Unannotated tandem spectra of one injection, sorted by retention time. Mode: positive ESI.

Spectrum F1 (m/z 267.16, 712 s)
207.142 | 9.5; 211.216 | 4.1; 221.021 | 12.1; 223.035 | 7.9; 225.100 | 4.1; 231.096 | 13.1; 239.218 | 8.3; 249.036 | 100.0; 250.119 | 23.5

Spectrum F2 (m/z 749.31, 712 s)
674.744 | 5.3; 677.339 | 7.4; 687.317 | 7.5; 705.103 | 15.9; 712.646 | 5.5; 713.310 | 18.6; 714.077 | 10.2; 730.178 | 14.7; 731.094 | 100.0; 731.955 | 16.8; 740.048 | 13.7

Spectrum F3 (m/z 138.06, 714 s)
95.976 | 100.0; 96.860 | 59.1; 109.907 | 16.6; 110.868 | 4.4; 120.054 | 33.4; 121.107 | 7.6

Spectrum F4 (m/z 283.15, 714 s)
134.004 | 4.7; 219.046 | 5.2; 222.977 | 9.6; 237.116 | 13.4; 238.140 | 10.6; 239.053 | 4.9; 241.098 | 7.0; 247.174 | 17.5; 251.058 | 7.7; 255.024 | 10.2; 265.114 | 100.0; 266.108 | 4.1

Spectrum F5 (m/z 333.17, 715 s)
189.106 | 4.8; 269.033 | 4.1; 273.095 | 4.7; 287.001 | 15.8; 287.982 | 9.4; 289.128 | 5.9; 297.120 | 15.8; 300.999 | 4.2; 315.066 | 100.0; 316.173 | 11.0

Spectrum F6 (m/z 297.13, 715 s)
251.024 | 10.4; 252.069 | 6.3; 253.083 | 9.5; 255.059 | 7.1; 261.134 | 8.3; 265.095 | 5.3; 269.205 | 6.1; 278.220 | 6.0; 279.047 | 100.0; 279.997 | 13.7

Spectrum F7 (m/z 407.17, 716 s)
308.133 | 4.2; 342.931 | 4.5; 347.209 | 4.3; 361.162 | 14.2; 362.136 | 9.1; 363.052 | 14.4; 370.237 | 4.6; 371.151 | 14.4; 379.170 | 6.2; 388.245 | 17.2; 389.143 | 100.0; 390.214 | 13.9

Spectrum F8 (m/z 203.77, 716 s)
125.851 | 39.4; 137.845 | 5.1; 146.059 | 5.8; 157.052 | 9.0; 158.044 | 7.1; 159.154 | 6.3; 160.108 | 6.9; 161.056 | 16.2; 161.986 | 10.8; 167.968 | 26.9; 170.998 | 5.1; 171.976 | 5.6; 175.055 | 27.8; 176.034 | 18.5; 185.059 | 27.6; 186.052 | 100.0; 187.229 | 5.4

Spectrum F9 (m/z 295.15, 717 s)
221.154 | 4.0; 231.094 | 5.7; 249.111 | 20.1; 250.118 | 4.2; 251.119 | 5.5; 253.261 | 5.1; 259.102 | 6.8; 263.071 | 4.7; 267.220 | 4.7; 276.219 | 10.5; 277.001 | 100.0; 278.098 | 16.9

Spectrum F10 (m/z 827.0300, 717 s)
497.422 | 7.4; 589.578 | 7.0; 670.188 | 9.6; 672.301 | 7.3; 755.249 | 11.4; 764.209 | 8.5; 772.524 | 7.0; 773.110 | 11.1; 780.559 | 7.8; 782.346 | 30.1; 783.297 | 30.4; 790.243 | 10.3; 791.224 | 19.8; 800.812 | 9.6; 808.277 | 100.0; 809.261 | 96.0; 809.968 | 8.7; 817.655 | 7.6

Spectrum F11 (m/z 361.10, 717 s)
297.020 | 16.2; 315.051 | 19.5; 317.212 | 4.6; 325.150 | 6.2; 333.074 | 10.0; 342.225 | 18.0; 343.057 | 100.0; 344.082 | 7.2

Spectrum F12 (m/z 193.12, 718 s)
82.888 | 24.1; 106.978 | 4.6; 108.944 | 84.0; 111.046 | 10.8; 133.076 | 11.5; 134.967 | 6.8; 136.977 | 32.0; 147.077 | 26.7; 150.990 | 53.9; 151.917 | 7.8; 157.090 | 7.4; 164.941 | 21.2; 174.949 | 100.0; 176.035 | 6.4

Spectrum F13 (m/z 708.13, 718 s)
436.151 | 5.8; 550.271 | 6.3; 645.161 | 8.2; 646.334 | 9.6; 648.227 | 6.4; 653.172 | 9.1; 658.194 | 6.2; 663.181 | 16.0; 664.148 | 9.1; 672.222 | 16.0; 673.224 | 8.1; 676.182 | 9.7; 677.865 | 5.9; 688.724 | 6.5; 689.290 | 39.4; 690.126 | 100.0; 690.922 | 9.3; 699.058 | 6.5

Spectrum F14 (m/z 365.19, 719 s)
133.036 | 4.6; 140.036 | 20.2; 179.098 | 9.0; 207.049 | 12.5; 301.195 | 7.9; 305.050 | 4.0; 311.183 | 4.4; 319.095 | 16.1; 320.186 | 16.5; 321.256 | 13.3; 328.182 | 6.1; 329.059 | 15.7; 333.142 | 4.2; 337.113 | 4.5; 346.318 | 30.1; 347.077 | 100.0; 348.055 | 13.6

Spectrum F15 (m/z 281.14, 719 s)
219.101 | 4.6; 220.968 | 5.8; 235.091 | 8.5; 237.075 | 5.9; 245.057 | 9.5; 249.042 | 4.5; 253.083 | 11.5; 262.186 | 6.6; 263.015 | 100.0; 264.062 | 9.0

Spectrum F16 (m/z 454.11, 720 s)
266.123 | 18.2; 308.121 | 14.8; 326.175 | 100.0; 391.207 | 4.7; 394.223 | 5.2; 407.102 | 4.4; 408.078 | 6.0; 409.108 | 8.1; 410.224 | 9.3; 416.972 | 7.3; 417.872 | 5.3; 418.475 | 4.9; 419.075 | 6.6; 435.122 | 30.9; 436.118 | 52.9; 437.088 | 25.5; 445.083 | 4.6

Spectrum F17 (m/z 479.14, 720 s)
245.258 | 6.8; 272.009 | 13.7; 273.110 | 15.4; 335.297 | 8.4; 351.234 | 49.9; 352.136 | 11.7; 400.034 | 19.0; 417.999 | 31.3; 418.979 | 8.6; 433.096 | 8.5; 434.082 | 10.8; 435.214 | 9.1; 442.108 | 7.5; 443.043 | 24.0; 443.735 | 6.3; 460.198 | 63.5; 461.135 | 100.0; 462.119 | 15.8

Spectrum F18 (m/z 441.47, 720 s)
352.042 | 4.3; 377.901 | 6.5; 379.212 | 4.6; 381.031 | 5.4; 382.182 | 4.8; 395.088 | 12.2; 395.986 | 11.7; 397.088 | 14.1; 398.163 | 12.4; 405.101 | 12.8; 406.086 | 9.5; 409.077 | 5.1; 414.146 | 7.7; 423.062 | 100.0; 424.127 | 92.4; 425.195 | 4.3

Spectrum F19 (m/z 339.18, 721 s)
259.123 | 4.8; 277.227 | 4.3; 278.048 | 5.3; 279.130 | 7.5; 293.043 | 16.8; 294.141 | 7.8; 295.174 | 7.1; 303.025 | 9.7; 311.101 | 4.5; 320.316 | 13.1; 321.063 | 100.0; 322.144 | 14.1

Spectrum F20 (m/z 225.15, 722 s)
165.018 | 6.8; 179.055 | 7.9; 189.026 | 7.3; 197.105 | 4.3; 207.057 | 100.0; 207.993 | 5.2

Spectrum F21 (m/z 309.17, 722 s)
116.964 | 12.6; 174.989 | 11.1; 193.146 | 4.2; 232.990 | 7.5; 245.225 | 4.7; 247.093 | 4.8; 249.105 | 7.5; 251.163 | 4.5; 262.172 | 20.1; 263.087 | 17.7; 264.083 | 6.9; 265.050 | 4.9; 273.037 | 11.3; 277.134 | 4.2; 281.230 | 6.4; 290.242 | 16.3; 291.082 | 100.0; 291.962 | 15.6

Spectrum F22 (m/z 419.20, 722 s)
355.112 | 4.7; 357.139 | 5.0; 373.112 | 13.0; 374.310 | 4.4; 375.337 | 12.3; 383.059 | 14.5; 391.154 | 6.5; 400.303 | 23.4; 401.119 | 100.0; 402.119 | 14.8; 410.202 | 7.0

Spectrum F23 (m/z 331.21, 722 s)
267.102 | 7.4; 269.191 | 5.1; 271.160 | 8.3; 273.289 | 4.5; 285.229 | 11.6; 286.264 | 5.4; 287.118 | 13.6; 288.033 | 5.2; 289.059 | 6.1; 295.168 | 12.5; 303.054 | 4.3; 313.058 | 100.0; 314.047 | 9.9

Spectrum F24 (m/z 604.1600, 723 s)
458.298 | 4.0; 476.232 | 5.6; 541.187 | 4.0; 543.226 | 4.7; 558.462 | 6.3; 559.523 | 15.7; 560.311 | 11.9; 567.258 | 12.6; 568.058 | 8.7; 568.559 | 8.4; 576.044 | 5.6; 585.213 | 59.4; 586.160 | 100.0; 587.211 | 21.8; 594.767 | 5.5

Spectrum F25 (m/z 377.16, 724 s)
317.039 | 5.4; 331.096 | 14.5; 332.175 | 4.0; 333.180 | 9.7; 334.143 | 4.7; 341.116 | 9.2; 345.256 | 9.5; 348.175 | 4.3; 358.210 | 19.7; 359.057 | 100.0; 360.106 | 16.1; 377.155 | 4.1

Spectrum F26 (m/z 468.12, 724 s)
280.240 | 17.2; 322.179 | 16.5; 340.240 | 100.0; 405.128 | 6.0; 406.203 | 4.8; 408.143 | 5.4; 422.210 | 4.8; 423.168 | 7.6; 424.214 | 5.2; 431.189 | 10.9; 432.121 | 10.2; 433.096 | 8.8; 435.052 | 4.3; 449.144 | 38.5; 450.135 | 66.6; 451.047 | 20.3; 458.667 | 31.1; 459.256 | 8.2

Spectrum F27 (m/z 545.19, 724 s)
367.984 | 8.4; 413.237 | 5.5; 418.179 | 6.2; 428.168 | 5.2; 482.224 | 7.2; 483.287 | 7.9; 485.015 | 4.6; 499.143 | 8.4; 500.308 | 10.6; 501.210 | 14.1; 508.119 | 4.5; 509.148 | 23.1; 510.244 | 7.6; 513.810 | 4.6; 526.269 | 46.6; 527.110 | 100.0; 528.146 | 20.9; 536.365 | 5.1

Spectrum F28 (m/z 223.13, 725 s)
159.140 | 4.6; 162.990 | 14.7; 164.832 | 7.1; 166.929 | 5.2; 176.925 | 20.2; 180.977 | 21.8; 187.053 | 4.0; 191.094 | 4.4; 195.027 | 19.0; 205.069 | 100.0; 205.986 | 9.0

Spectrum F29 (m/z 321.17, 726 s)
243.139 | 4.6; 257.247 | 5.3; 261.117 | 9.8; 275.148 | 18.2; 276.285 | 5.6; 277.236 | 7.8; 279.055 | 12.4; 285.130 | 12.1; 303.107 | 100.0; 304.076 | 8.7

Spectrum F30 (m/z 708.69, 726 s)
577.099 | 7.1; 627.969 | 12.3; 629.241 | 7.1; 634.794 | 5.5; 646.263 | 15.1; 654.008 | 9.6; 662.245 | 15.2; 662.969 | 7.8; 664.107 | 22.9; 665.294 | 11.2; 667.355 | 5.8; 672.121 | 18.3; 672.931 | 31.1; 680.051 | 7.5; 689.758 | 11.9; 690.287 | 100.0; 691.173 | 60.2; 699.999 | 6.0

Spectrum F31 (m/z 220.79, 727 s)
161.041 | 9.7; 163.979 | 5.0; 165.099 | 8.5; 174.051 | 6.2; 174.986 | 13.7; 176.130 | 10.4; 177.110 | 9.6; 177.979 | 11.7; 179.017 | 12.6; 192.068 | 13.8; 192.988 | 17.5; 201.988 | 64.4; 203.025 | 100.0; 204.051 | 10.8

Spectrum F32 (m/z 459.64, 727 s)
379.116 | 6.5; 397.135 | 8.8; 399.161 | 6.3; 400.117 | 4.0; 405.233 | 4.8; 413.144 | 7.2; 414.109 | 10.7; 415.082 | 13.2; 416.195 | 6.9; 423.040 | 10.4; 424.075 | 12.8; 441.149 | 100.0; 442.147 | 73.5; 443.058 | 4.5; 450.109 | 8.9

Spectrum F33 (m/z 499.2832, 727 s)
240.261 | 9.2; 312.190 | 7.0; 391.410 | 6.4; 409.197 | 15.0; 410.214 | 7.1; 435.094 | 6.4; 445.083 | 4.3; 453.159 | 6.7; 454.099 | 5.8; 455.247 | 92.7; 456.271 | 19.9; 463.128 | 22.7; 463.654 | 5.2; 464.202 | 9.4; 467.298 | 5.3; 476.459 | 4.3; 481.189 | 100.0; 482.038 | 42.3

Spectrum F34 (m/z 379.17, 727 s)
314.907 | 5.2; 317.277 | 4.9; 319.091 | 5.1; 333.064 | 15.5; 333.978 | 5.8; 335.105 | 9.5; 343.049 | 13.8; 351.221 | 4.3; 360.355 | 8.1; 361.092 | 100.0; 362.033 | 8.6

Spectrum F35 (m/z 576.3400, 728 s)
214.978 | 19.0; 362.181 | 5.3; 447.980 | 4.4; 522.881 | 5.3; 530.176 | 13.8; 532.225 | 15.8; 533.279 | 10.4; 540.087 | 13.3; 540.775 | 14.7; 543.850 | 5.3; 557.113 | 9.9; 558.166 | 100.0; 559.104 | 40.0

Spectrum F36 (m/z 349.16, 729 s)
285.111 | 5.2; 287.240 | 5.1; 289.258 | 7.6; 303.081 | 15.0; 303.960 | 7.2; 305.276 | 6.9; 313.047 | 14.6; 321.187 | 6.5; 330.241 | 10.1; 331.132 | 100.0; 332.232 | 9.1

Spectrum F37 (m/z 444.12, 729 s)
256.250 | 13.1; 298.227 | 14.5; 316.188 | 44.6; 366.133 | 6.1; 380.925 | 8.3; 382.176 | 4.7; 383.082 | 5.1; 384.108 | 4.3; 398.137 | 9.3; 399.163 | 10.3; 400.154 | 38.1; 401.319 | 4.8; 407.141 | 5.0; 408.277 | 18.2; 409.117 | 12.2; 425.160 | 30.4; 426.110 | 100.0; 427.022 | 29.4

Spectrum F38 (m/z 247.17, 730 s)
186.140 | 22.1; 187.134 | 100.0; 201.046 | 4.2; 229.082 | 19.9

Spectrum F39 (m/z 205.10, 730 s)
107.002 | 5.2; 120.956 | 5.2; 127.083 | 4.5; 144.943 | 6.9; 147.076 | 5.6; 149.122 | 4.8; 158.939 | 18.8; 160.942 | 6.9; 163.019 | 28.0; 168.953 | 5.5; 177.113 | 29.3; 186.987 | 100.0; 190.052 | 5.0

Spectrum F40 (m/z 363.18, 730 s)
299.086 | 6.5; 303.055 | 5.8; 317.125 | 16.7; 318.104 | 5.4; 319.024 | 8.2; 327.118 | 17.1; 331.163 | 4.2; 344.067 | 10.6; 345.034 | 100.0; 346.024 | 15.0

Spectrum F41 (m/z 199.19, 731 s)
83.094 | 7.9; 97.076 | 9.2; 98.058 | 13.2; 100.014 | 5.7; 107.077 | 7.2; 108.089 | 7.8; 121.037 | 7.7; 122.102 | 7.9; 129.060 | 5.9; 153.089 | 11.8; 155.039 | 7.4; 157.030 | 12.4; 157.981 | 9.7; 163.081 | 18.2; 171.079 | 9.2; 181.058 | 100.0; 181.941 | 14.4; 184.062 | 5.5

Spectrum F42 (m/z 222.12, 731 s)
138.157 | 4.1; 148.056 | 6.7; 162.137 | 4.1; 163.037 | 6.3; 176.103 | 5.6; 178.128 | 12.8; 179.974 | 11.5; 194.088 | 10.1; 204.029 | 100.0; 205.052 | 23.7; 206.947 | 4.4

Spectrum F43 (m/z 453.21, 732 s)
326.004 | 4.5; 389.114 | 7.1; 389.961 | 4.4; 391.056 | 6.1; 392.023 | 5.0; 393.283 | 4.0; 407.132 | 10.0; 408.136 | 9.2; 409.124 | 6.9; 410.214 | 5.5; 416.304 | 6.1; 417.093 | 18.7; 418.163 | 7.5; 434.225 | 26.0; 435.064 | 100.0; 436.222 | 22.5; 437.263 | 5.0; 443.431 | 7.6

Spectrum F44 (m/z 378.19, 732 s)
315.227 | 16.2; 316.246 | 6.4; 317.232 | 4.2; 319.127 | 4.4; 331.136 | 4.2; 332.215 | 11.5; 333.137 | 13.4; 334.126 | 8.7; 342.187 | 10.3; 343.243 | 8.4; 359.250 | 29.7; 360.172 | 100.0; 361.251 | 24.0

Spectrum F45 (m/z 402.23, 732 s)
302.135 | 4.2; 338.225 | 15.7; 339.093 | 4.7; 356.166 | 16.6; 358.030 | 11.9; 366.175 | 10.2; 384.221 | 100.0; 385.141 | 14.8

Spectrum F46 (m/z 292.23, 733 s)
232.149 | 5.1; 246.193 | 18.6; 247.112 | 11.3; 250.001 | 4.5; 256.149 | 4.4; 264.091 | 5.9; 274.124 | 100.0; 275.029 | 24.8

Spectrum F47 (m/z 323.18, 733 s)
261.188 | 4.2; 263.164 | 8.1; 277.047 | 14.0; 278.079 | 5.3; 279.071 | 6.0; 287.037 | 12.9; 295.165 | 4.9; 305.124 | 100.0; 306.092 | 13.0

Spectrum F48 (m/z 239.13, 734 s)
151.093 | 5.3; 179.053 | 8.9; 181.019 | 4.8; 192.979 | 15.8; 194.050 | 4.1; 195.006 | 4.1; 196.981 | 8.5; 203.187 | 10.0; 207.079 | 7.5; 211.154 | 7.5; 221.090 | 100.0; 222.126 | 8.4

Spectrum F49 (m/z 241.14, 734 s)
177.028 | 4.4; 181.107 | 5.2; 195.073 | 4.6; 205.043 | 13.0; 213.147 | 5.8; 222.988 | 100.0; 223.981 | 6.9

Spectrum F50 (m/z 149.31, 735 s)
80.917 | 4.1; 92.908 | 7.5; 104.908 | 4.5; 107.085 | 13.2; 121.029 | 28.5; 130.896 | 100.0

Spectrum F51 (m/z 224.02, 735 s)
120.962 | 6.5; 163.073 | 12.4; 163.975 | 9.2; 164.998 | 19.3; 167.031 | 6.3; 177.145 | 13.5; 178.093 | 17.0; 179.938 | 7.8; 181.046 | 20.7; 182.068 | 15.5; 182.928 | 8.6; 191.061 | 8.4; 192.191 | 6.3; 195.163 | 12.8; 196.080 | 8.1; 205.068 | 59.7; 206.064 | 100.0; 206.974 | 14.6

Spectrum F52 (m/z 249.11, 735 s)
175.101 | 5.0; 189.166 | 7.1; 193.069 | 6.3; 201.125 | 4.2; 203.005 | 20.6; 205.122 | 11.2; 207.137 | 11.0; 213.008 | 12.0; 217.021 | 4.4; 219.106 | 5.6; 220.989 | 8.8; 230.151 | 6.3; 231.026 | 100.0; 232.089 | 12.2

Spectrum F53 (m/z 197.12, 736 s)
107.032 | 6.7; 108.978 | 9.5; 110.977 | 16.2; 125.054 | 7.9; 127.022 | 6.7; 137.018 | 5.2; 138.930 | 7.5; 151.152 | 6.9; 153.060 | 6.5; 154.957 | 100.0; 161.064 | 6.6; 169.075 | 8.0; 179.060 | 47.9

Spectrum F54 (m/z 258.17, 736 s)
123.002 | 7.2; 157.947 | 5.7; 165.011 | 10.2; 183.003 | 7.0; 187.157 | 5.4; 198.173 | 14.0; 212.169 | 25.7; 213.070 | 12.8; 214.044 | 9.5; 215.227 | 7.3; 216.121 | 8.1; 217.069 | 6.0; 222.090 | 4.8; 223.032 | 15.2; 230.199 | 22.5; 240.097 | 100.0; 240.986 | 48.4; 243.056 | 6.6

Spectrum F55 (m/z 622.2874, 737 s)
299.139 | 7.3; 301.102 | 9.2; 494.475 | 6.9; 495.022 | 6.4; 500.154 | 6.6; 501.162 | 10.8; 550.328 | 4.4; 560.429 | 4.7; 561.116 | 4.2; 578.312 | 11.6; 586.056 | 16.1; 586.677 | 7.0; 587.200 | 8.4; 594.970 | 11.6; 603.484 | 8.9; 604.244 | 100.0; 605.125 | 22.9; 612.923 | 4.3

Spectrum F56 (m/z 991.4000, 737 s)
319.147 | 15.1; 557.122 | 10.0; 701.294 | 5.5; 753.248 | 17.6; 778.349 | 6.9; 781.214 | 12.1; 787.339 | 7.5; 855.563 | 6.6; 867.384 | 32.3; 905.483 | 22.5; 929.253 | 13.9; 937.520 | 9.7; 947.453 | 25.0; 954.394 | 6.5; 955.362 | 17.3; 968.679 | 40.0; 972.457 | 59.3; 973.193 | 100.0

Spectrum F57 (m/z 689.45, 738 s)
463.856 | 4.6; 597.376 | 8.7; 627.027 | 11.7; 628.415 | 9.6; 631.109 | 6.5; 643.129 | 10.6; 645.099 | 27.7; 646.274 | 20.5; 653.125 | 34.8; 653.688 | 8.4; 654.318 | 12.2; 658.882 | 5.6; 667.488 | 7.2; 670.560 | 9.5; 671.229 | 100.0; 671.886 | 24.8; 672.461 | 42.1; 680.479 | 19.0

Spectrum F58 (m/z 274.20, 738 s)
125.938 | 4.2; 214.161 | 100.0; 228.119 | 4.5; 246.081 | 4.6; 256.036 | 29.4; 257.063 | 7.3

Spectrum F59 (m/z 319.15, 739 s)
245.045 | 6.7; 257.154 | 5.0; 259.164 | 11.8; 273.240 | 14.7; 274.104 | 5.9; 275.178 | 5.1; 283.089 | 10.3; 287.042 | 6.8; 291.185 | 10.6; 301.102 | 100.0; 302.156 | 10.1

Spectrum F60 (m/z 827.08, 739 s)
448.110 | 9.3; 546.853 | 12.0; 583.914 | 5.3; 677.111 | 6.1; 698.656 | 6.9; 728.315 | 5.4; 729.285 | 6.7; 739.315 | 6.2; 746.022 | 10.3; 779.496 | 5.3; 781.020 | 6.6; 782.290 | 21.7; 783.231 | 13.3; 790.256 | 26.4; 791.266 | 13.9; 808.253 | 100.0; 809.131 | 65.5; 817.427 | 15.0

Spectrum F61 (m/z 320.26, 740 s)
180.151 | 100.0; 302.055 | 11.4

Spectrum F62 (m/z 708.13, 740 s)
579.009 | 7.7; 584.384 | 4.9; 585.498 | 5.6; 627.403 | 7.1; 646.127 | 7.7; 654.095 | 7.6; 663.259 | 9.2; 664.008 | 9.4; 664.557 | 8.2; 671.286 | 6.7; 672.149 | 24.1; 673.167 | 7.6; 677.488 | 6.1; 689.300 | 45.6; 690.146 | 100.0; 691.247 | 10.4; 698.695 | 9.7; 699.263 | 8.4

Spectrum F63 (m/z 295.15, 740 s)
230.964 | 7.4; 235.063 | 6.1; 237.040 | 4.5; 249.113 | 12.2; 250.125 | 6.0; 251.170 | 4.2; 253.088 | 4.9; 259.108 | 11.7; 267.018 | 4.1; 276.070 | 4.8; 277.040 | 100.0; 278.062 | 10.7

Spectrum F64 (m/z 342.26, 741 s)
140.174 | 4.5; 279.127 | 5.5; 282.201 | 7.9; 296.182 | 10.8; 297.060 | 13.2; 298.081 | 20.1; 306.052 | 5.3; 306.972 | 8.3; 324.088 | 100.0; 325.192 | 47.3

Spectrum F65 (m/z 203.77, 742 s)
125.935 | 43.8; 138.017 | 7.4; 143.981 | 6.3; 146.976 | 11.1; 156.940 | 8.0; 158.039 | 9.0; 159.013 | 7.4; 160.020 | 4.2; 160.890 | 19.6; 162.133 | 10.9; 167.928 | 24.7; 175.045 | 28.6; 176.136 | 17.5; 185.139 | 37.3; 185.984 | 100.0; 186.914 | 4.1

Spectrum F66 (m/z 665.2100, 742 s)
375.394 | 6.5; 412.143 | 4.1; 583.227 | 4.5; 602.510 | 6.1; 618.150 | 5.4; 619.200 | 8.7; 620.191 | 9.7; 621.116 | 18.6; 622.264 | 9.7; 628.392 | 8.8; 629.197 | 16.6; 630.169 | 4.8; 633.589 | 5.3; 646.364 | 26.7; 647.120 | 100.0; 648.138 | 10.1

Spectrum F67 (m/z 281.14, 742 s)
203.198 | 4.0; 221.079 | 7.7; 235.250 | 15.6; 236.091 | 6.2; 237.164 | 4.5; 239.206 | 8.9; 244.973 | 13.7; 253.171 | 5.8; 263.035 | 100.0; 264.223 | 5.8

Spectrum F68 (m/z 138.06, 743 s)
81.903 | 4.3; 95.006 | 12.8; 95.950 | 100.0; 96.854 | 35.2; 108.878 | 12.8; 109.966 | 29.0; 119.944 | 31.9; 123.117 | 11.3

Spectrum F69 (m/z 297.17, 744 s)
237.114 | 6.0; 251.046 | 17.6; 251.962 | 5.1; 261.043 | 21.4; 267.140 | 4.4; 269.072 | 7.2; 279.086 | 100.0; 280.145 | 13.0

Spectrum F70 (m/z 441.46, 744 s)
378.103 | 5.4; 379.179 | 6.1; 395.227 | 7.0; 396.148 | 11.7; 397.229 | 10.7; 398.158 | 7.3; 405.082 | 14.2; 406.254 | 8.9; 409.155 | 4.2; 410.094 | 4.9; 413.154 | 6.5; 414.189 | 5.2; 423.062 | 100.0; 424.070 | 53.0

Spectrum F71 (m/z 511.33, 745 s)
295.721 | 5.7; 450.220 | 9.2; 451.422 | 4.1; 457.176 | 4.3; 465.080 | 14.5; 466.174 | 9.6; 467.249 | 13.3; 468.311 | 5.8; 475.083 | 20.1; 476.049 | 12.0; 479.165 | 8.2; 480.723 | 5.1; 487.847 | 4.4; 493.121 | 96.5; 494.117 | 43.6; 494.955 | 6.5; 502.702 | 100.0

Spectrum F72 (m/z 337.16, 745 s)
249.307 | 4.1; 273.030 | 5.4; 276.969 | 8.9; 291.015 | 11.8; 292.090 | 8.4; 293.087 | 6.0; 301.160 | 20.8; 309.111 | 5.2; 319.077 | 100.0; 320.080 | 10.3

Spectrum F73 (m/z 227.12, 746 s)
165.042 | 4.2; 168.074 | 11.0; 181.028 | 21.1; 182.119 | 6.0; 182.958 | 4.0; 185.015 | 11.4; 191.170 | 7.4; 195.021 | 6.0; 199.067 | 21.0; 209.000 | 100.0; 210.027 | 12.3

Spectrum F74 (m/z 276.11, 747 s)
173.153 | 4.5; 215.129 | 6.9; 216.006 | 6.8; 230.145 | 24.2; 231.106 | 8.1; 233.981 | 5.5; 240.049 | 6.1; 244.174 | 4.1; 246.245 | 14.2; 248.145 | 20.2; 258.036 | 100.0; 258.924 | 10.8

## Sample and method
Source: Ircinia campana
Mass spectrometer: 7T LTQ FT Ultra, Thermo Fisher Scientific
Sample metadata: method: reverse phase LC, positive ESI, FT-ICR; material: seawater dissolved organic matter extract; setting: near-shore hard bottom reef; treatment: inhalant reef water
Dataset: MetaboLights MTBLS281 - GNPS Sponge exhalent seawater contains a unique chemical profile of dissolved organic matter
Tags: Coral reef sea water
Repository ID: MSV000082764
